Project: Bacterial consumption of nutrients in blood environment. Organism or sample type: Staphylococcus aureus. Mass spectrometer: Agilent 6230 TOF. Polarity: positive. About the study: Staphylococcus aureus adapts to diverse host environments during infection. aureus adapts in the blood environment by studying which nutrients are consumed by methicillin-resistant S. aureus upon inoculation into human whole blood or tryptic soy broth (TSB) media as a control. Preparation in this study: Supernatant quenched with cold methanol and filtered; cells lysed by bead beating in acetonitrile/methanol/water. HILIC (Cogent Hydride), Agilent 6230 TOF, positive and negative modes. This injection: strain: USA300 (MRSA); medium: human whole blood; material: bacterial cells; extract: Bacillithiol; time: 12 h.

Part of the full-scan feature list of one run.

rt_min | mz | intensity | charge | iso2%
0.91 | 538.340 | 4.9e4 | - | -
0.91 | 538.390 | 3.4e4 | - | -
0.91 | 745.601 | 1.4e4 | - | -
0.91 | 341.265 | 1.4e4 | - | -
0.91 | 91.075 | 9.1e3 | - | -
0.91 | 667.692 | 9.0e3 | - | -
0.93 | 189.057 | 1.1e4 | - | -
0.93 | 479.299 | 9.4e3 | - | -
0.98 | 518.348 | 4.8e4 | - | -
0.99 | 696.348 | 4.8e4 | 1 | -
0.99 | 660.312 | 3.9e4 | 1 | -
0.99 | 505.341 | 3.9e4 | - | -
0.99 | 488.314 | 3.5e4 | - | -
0.99 | 519.361 | 3.3e4 | - | -
0.99 | 538.382 | 3.1e4 | - | -
0.99 | 174.136 | 2.7e4 | - | -
0.99 | 701.339 | 2.6e4 | - | -
0.99 | 654.339 | 1.9e4 | - | -
0.99 | 270.109 | 1.9e4 | - | -
0.99 | 509.287 | 1.8e4 | - | -
0.99 | 525.264 | 1.6e4 | - | -
0.99 | 528.328 | 1.6e4 | - | -
0.99 | 448.349 | 1.5e4 | - | -
0.99 | 151.113 | 1.4e4 | - | -
0.99 | 644.455 | 1.3e4 | - | -
0.99 | 175.038 | 1.3e4 | - | -
0.99 | 560.399 | 1.2e4 | - | -
1.01 | 766.465 | 3.4e4 | 1 | -
1.01 | 517.361 | 3.1e4 | - | -
1.01 | 421.354 | 3.0e4 | - | -
1.01 | 695.354 | 3.0e4 | - | -
1.01 | 407.334 | 2.9e4 | - | -
1.01 | 205.091 | 2.7e4 | - | -
1.01 | 467.234 | 1.4e4 | - | -
1.03 | 563.426 | 3.3e4 | 1 | -
1.03 | 796.533 | 3.2e4 | 1 | -
1.03 | 465.374 | 3.0e4 | - | -
1.03 | 561.405 | 2.2e4 | - | -
1.03 | 619.482 | 2.1e4 | - | -
1.03 | 638.329 | 1.9e4 | - | -
1.03 | 489.340 | 1.9e4 | - | -
1.03 | 466.359 | 1.2e4 | - | -
1.03 | 615.465 | 1.2e4 | - | -
1.04 | 249.118 | 4.7e4 | - | -
1.04 | 394.294 | 4.4e4 | - | -
1.04 | 422.222 | 4.2e4 | - | -
1.04 | 459.313 | 3.9e4 | - | -
1.04 | 281.255 | 3.7e4 | - | -
1.04 | 309.097 | 3.5e4 | - | -
1.04 | 423.235 | 3.3e4 | - | -
1.04 | 361.239 | 3.3e4 | - | -
1.04 | 284.292 | 3.2e4 | - | -
1.04 | 261.147 | 2.8e4 | - | -
1.04 | 305.176 | 2.8e4 | - | -
1.04 | 700.510 | 2.7e4 | - | -
1.04 | 531.377 | 2.6e4 | - | -
1.04 | 403.243 | 2.5e4 | - | -
1.04 | 409.329 | 2.3e4 | - | -
1.04 | 602.472 | 2.2e4 | - | -
1.04 | 721.496 | 1.8e4 | - | -
1.04 | 401.131 | 1.6e4 | - | -
1.06 | 287.236 | 4.8e4 | - | -
1.06 | 280.262 | 4.6e4 | - | -
1.06 | 289.264 | 4.5e4 | - | -
1.06 | 333.301 | 3.4e4 | - | -
1.06 | 239.233 | 3.4e4 | - | -
1.06 | 200.184 | 2.9e4 | - | -
1.06 | 223.205 | 2.7e4 | - | -
1.06 | 293.210 | 2.6e4 | - | -
1.06 | 743.463 | 2.5e4 | - | -
1.06 | 175.119 | 2.5e4 | - | -
1.06 | 257.212 | 2.3e4 | - | -
1.06 | 301.218 | 2.2e4 | - | -
1.06 | 233.176 | 1.9e4 | - | -
1.06 | 436.318 | 1.8e4 | - | -
1.06 | 71.084 | 1.5e4 | - | -
1.08 | 213.152 | 4.8e4 | - | -
1.08 | 170.059 | 4.0e4 | - | -
1.08 | 294.217 | 4.0e4 | - | -
1.08 | 253.289 | 3.5e4 | - | -
1.08 | 213.188 | 3.4e4 | - | -
1.08 | 269.208 | 3.2e4 | - | -
1.08 | 363.309 | 2.9e4 | - | -
1.08 | 291.222 | 2.8e4 | - | -
1.08 | 193.191 | 2.0e4 | - | -
1.08 | 310.215 | 1.7e4 | - | -
1.08 | 231.164 | 1.5e4 | - | -
1.08 | 416.362 | 1.4e4 | - | -
1.08 | 685.441 | 1.4e4 | - | -
1.09 | 398.251 | 4.8e4 | - | -
1.09 | 197.187 | 4.3e4 | - | -
1.09 | 215.163 | 3.3e4 | - | -
1.09 | 185.156 | 3.2e4 | - | -
1.09 | 224.106 | 2.8e4 | - | -
1.09 | 169.121 | 2.7e4 | - | -
1.09 | 352.319 | 2.7e4 | - | -
1.09 | 185.119 | 2.5e4 | - | -
1.09 | 205.196 | 2.4e4 | - | -
1.09 | 337.227 | 2.3e4 | - | -
1.09 | 173.123 | 2.2e4 | - | -
1.09 | 501.353 | 1.7e4 | - | -
1.11 | 396.333 | 4.6e4 | - | -
1.11 | 535.263 | 3.5e4 | - | -
1.11 | 446.263 | 2.7e4 | - | -
1.11 | 169.087 | 2.4e4 | - | -
1.11 | 528.409 | 2.1e4 | - | -
1.11 | 489.317 | 1.6e4 | - | -
1.11 | 151.121 | 1.5e4 | - | -
1.13 | 378.210 | 3.7e4 | - | -
1.13 | 479.215 | 3.6e4 | - | -
1.13 | 767.442 | 3.1e4 | - | -
1.13 | 390.289 | 2.2e4 | - | -
1.13 | 599.264 | 1.6e4 | - | -
1.14 | 331.127 | 4.6e4 | - | -
1.14 | 269.131 | 4.0e4 | - | -
1.14 | 167.143 | 3.7e4 | - | -
1.14 | 349.176 | 3.7e4 | - | -
1.14 | 406.308 | 3.7e4 | - | -
1.14 | 155.109 | 3.6e4 | - | -
1.14 | 372.349 | 3.6e4 | - | -
1.14 | 169.158 | 3.4e4 | - | -
1.14 | 357.263 | 3.0e4 | - | -
1.14 | 421.242 | 2.5e4 | - | -
1.14 | 318.232 | 2.5e4 | - | -
1.14 | 300.293 | 2.2e4 | - | -
1.14 | 465.276 | 2.2e4 | - | -
1.14 | 540.338 | 1.5e4 | - | -
1.16 | 351.218 | 3.8e4 | - | -
1.16 | 202.148 | 3.6e4 | - | -
1.16 | 141.128 | 3.0e4 | - | -
1.16 | 98.096 | 2.9e4 | - | -
1.16 | 155.141 | 2.6e4 | - | -
1.16 | 435.228 | 2.6e4 | - | -
1.16 | 198.074 | 2.5e4 | - | -
1.16 | 230.189 | 2.5e4 | - | -
1.16 | 316.226 | 2.4e4 | - | -
1.16 | 174.025 | 2.3e4 | - | -
1.16 | 144.125 | 2.2e4 | - | -
1.16 | 395.242 | 2.1e4 | - | -
1.16 | 141.091 | 2.0e4 | - | -
1.16 | 458.368 | 1.6e4 | - | -
1.16 | 136.073 | 1.3e4 | - | -
1.18 | 347.166 | 3.1e4 | - | -
1.18 | 481.231 | 3.0e4 | - | -
1.18 | 408.308 | 2.9e4 | - | -
1.18 | 487.360 | 2.9e4 | - | -
1.18 | 316.147 | 2.5e4 | - | -
1.18 | 701.390 | 2.3e4 | - | -
1.18 | 226.185 | 2.1e4 | - | -
1.18 | 726.465 | 1.9e4 | - | -
1.18 | 506.480 | 1.2e4 | - | -
1.19 | 362.258 | 4.5e4 | - | -
1.19 | 360.038 | 4.5e4 | - | -
1.19 | 229.199 | 4.0e4 | - | -
1.19 | 429.318 | 3.9e4 | - | -
1.19 | 687.317 | 3.4e4 | - | -
1.19 | 285.144 | 3.4e4 | - | -
1.19 | 488.284 | 2.9e4 | - | -
1.19 | 482.404 | 2.5e4 | - | -
1.19 | 526.433 | 2.2e4 | - | -
1.19 | 531.389 | 2.1e4 | - | -
1.19 | 182.084 | 2.0e4 | - | -
1.19 | 356.135 | 1.7e4 | - | -
1.19 | 681.477 | 1.6e4 | - | -
1.19 | 381.207 | 1.5e4 | - | -
1.19 | 826.221 | 1.4e4 | - | -
1.19 | 541.242 | 1.4e4 | - | -
1.19 | 624.343 | 1.2e4 | - | -
1.21 | 234.084 | 3.4e4 | - | -
1.21 | 472.310 | 3.0e4 | - | -
1.21 | 473.339 | 2.7e4 | - | -
1.21 | 445.310 | 2.2e4 | - | -
1.21 | 633.261 | 2.2e4 | - | -
1.21 | 218.153 | 2.0e4 | - | -
1.21 | 357.347 | 1.9e4 | - | -
1.21 | 448.270 | 1.8e4 | - | -
1.21 | 468.390 | 1.7e4 | - | -
1.21 | 488.361 | 1.7e4 | - | -
1.21 | 224.130 | 1.5e4 | - | -
1.21 | 418.253 | 1.5e4 | - | -
1.21 | 434.328 | 1.3e4 | - | -
1.21 | 596.377 | 1.2e4 | - | -
1.23 | 496.307 | 4.9e4 | - | -
1.23 | 482.280 | 3.9e4 | - | -
1.23 | 403.236 | 3.7e4 | - | -
1.23 | 461.288 | 2.7e4 | - | -
1.23 | 359.211 | 2.6e4 | - | -
1.23 | 191.164 | 2.6e4 | - | -
1.23 | 571.484 | 2.4e4 | - | -
1.23 | 87.089 | 2.4e4 | - | -
1.23 | 596.276 | 2.2e4 | - | -
1.23 | 519.329 | 1.9e4 | - | -
1.23 | 475.315 | 1.7e4 | - | -
1.23 | 591.396 | 1.6e4 | - | -
1.23 | 561.394 | 1.6e4 | - | -
1.23 | 575.414 | 1.5e4 | - | -
1.23 | 308.140 | 1.5e4 | - | -
1.23 | 540.214 | 1.5e4 | - | -
1.23 | 585.504 | 1.5e4 | - | -
1.23 | 598.276 | 1.5e4 | - | -
